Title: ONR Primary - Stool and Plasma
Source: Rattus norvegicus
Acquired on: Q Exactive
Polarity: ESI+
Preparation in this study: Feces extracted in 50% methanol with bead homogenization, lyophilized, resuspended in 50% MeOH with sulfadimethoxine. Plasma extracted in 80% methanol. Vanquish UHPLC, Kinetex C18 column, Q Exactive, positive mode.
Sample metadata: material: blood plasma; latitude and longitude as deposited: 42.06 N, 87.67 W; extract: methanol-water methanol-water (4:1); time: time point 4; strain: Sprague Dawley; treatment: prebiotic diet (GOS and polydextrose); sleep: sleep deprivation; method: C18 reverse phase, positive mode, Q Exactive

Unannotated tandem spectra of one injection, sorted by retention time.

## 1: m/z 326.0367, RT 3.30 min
50.902 / 43
56.966 / 74
181.987 / 66
182.996 / 303
199.999 / 116
201.007 / 999
219.018 / 299
235.065 / 68
264.969 / 290
321.031 / 538

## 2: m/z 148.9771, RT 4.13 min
65.039 / 356
67.902 / 241
90.904 / 284
99.004 / 344
107.951 / 280
121.029 / 754
122.020 / 685
124.015 / 347
125.861 / 289
125.961 / 413
130.029 / 999
130.967 / 270
133.009 / 241
148.977 / 646

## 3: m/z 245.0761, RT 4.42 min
62.983 / 89
63.958 / 47
84.960 / 65
131.049 / 161
166.023 / 53
175.038 / 456
190.085 / 64
200.015 / 60
226.217 / 214
227.221 / 94
232.932 / 55
245.077 / 999

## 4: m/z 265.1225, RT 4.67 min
56.039 / 41
56.966 / 52
78.922 / 49
152.892 / 50
169.802 / 53
219.090 / 887
237.101 / 999
238.103 / 65
242.106 / 103

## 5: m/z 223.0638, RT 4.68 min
56.966 / 368
61.972 / 104
176.980 / 332
199.997 / 565
211.064 / 144
219.090 / 409
223.063 / 999

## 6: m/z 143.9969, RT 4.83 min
79.018 / 89
84.960 / 477
88.024 / 78
97.008 / 83
102.971 / 113
120.024 / 66
120.981 / 64
121.966 / 103
122.020 / 999

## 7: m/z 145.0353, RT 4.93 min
84.960 / 103
97.008 / 88
121.966 / 102
122.020 / 999

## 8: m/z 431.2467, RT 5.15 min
82.004 / 87
88.053 / 67
413.236 / 281
431.247 / 999

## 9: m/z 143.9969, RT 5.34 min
56.966 / 65
70.013 / 42
79.018 / 443
84.960 / 624
88.024 / 343
97.008 / 84
102.971 / 156
120.024 / 58
120.981 / 80
121.966 / 181
122.019 / 999
134.013 / 44

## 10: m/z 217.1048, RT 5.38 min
54.069 / 61
80.949 / 128
81.894 / 55
89.008 / 61
121.161 / 71
122.947 / 70
157.026 / 209
158.030 / 91
217.104 / 999

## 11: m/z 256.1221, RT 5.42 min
56.966 / 43
74.097 / 41
84.960 / 47
140.068 / 999
176.938 / 48
232.928 / 73
233.106 / 352
251.116 / 328

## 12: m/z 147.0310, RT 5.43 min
97.008 / 54
122.020 / 74
123.965 / 231
124.015 / 999
130.029 / 72
142.025 / 184
147.031 / 67

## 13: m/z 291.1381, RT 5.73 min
56.966 / 99
67.895 / 56
245.106 / 670
263.117 / 999
264.121 / 129

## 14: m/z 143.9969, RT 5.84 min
56.966 / 133
60.959 / 42
62.930 / 60
70.013 / 75
79.019 / 721
84.960 / 750
88.024 / 648
97.008 / 90
102.971 / 188
120.024 / 70
120.965 / 49
120.981 / 88
121.966 / 350
122.019 / 999
134.013 / 56

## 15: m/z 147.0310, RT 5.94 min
64.928 / 51
97.008 / 53
119.049 / 70
122.019 / 69
123.965 / 376
124.015 / 999
130.029 / 71
142.026 / 134

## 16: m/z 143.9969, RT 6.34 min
56.966 / 154
62.930 / 158
70.013 / 70
79.019 / 724
84.960 / 999
88.024 / 646
97.008 / 70
97.029 / 49
99.044 / 41
102.971 / 188
103.956 / 73
120.023 / 46
120.965 / 87
120.981 / 99
121.966 / 928
122.019 / 890
134.012 / 54

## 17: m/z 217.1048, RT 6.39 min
67.897 / 49
80.949 / 164
106.938 / 45
148.007 / 58
157.026 / 158
176.948 / 50
217.105 / 999

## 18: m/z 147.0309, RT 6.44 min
56.966 / 61
64.928 / 198
105.954 / 72
122.019 / 58
123.965 / 731
124.015 / 999
130.029 / 128
142.026 / 183
147.031 / 59

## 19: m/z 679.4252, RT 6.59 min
67.027 / 52
70.020 / 56
202.971 / 71
340.786 / 69
341.179 / 709
359.190 / 999
360.195 / 110
377.201 / 130

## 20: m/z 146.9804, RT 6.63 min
64.928 / 251
102.990 / 41
104.909 / 60
105.954 / 87
122.019 / 66
123.965 / 999
124.015 / 913
130.029 / 78
142.026 / 104
146.980 / 54

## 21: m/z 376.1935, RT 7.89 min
141.829 / 48
221.176 / 48
239.129 / 49
284.180 / 48
331.135 / 71
333.151 / 165
334.167 / 56
335.167 / 999
336.166 / 68

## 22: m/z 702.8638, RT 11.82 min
56.893 / 55
77.928 / 46
90.977 / 413
158.964 / 662
172.973 / 59
226.951 / 999
277.953 / 58
362.927 / 165
407.185 / 66
444.534 / 60
562.544 / 72
575.028 / 63
607.750 / 68

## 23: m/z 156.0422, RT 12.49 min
72.938 / 743
73.938 / 59
74.097 / 115
90.948 / 334
108.959 / 64
113.964 / 999
114.965 / 86
115.964 / 208
130.063 / 100
131.974 / 633
132.978 / 90
133.975 / 71
156.042 / 823
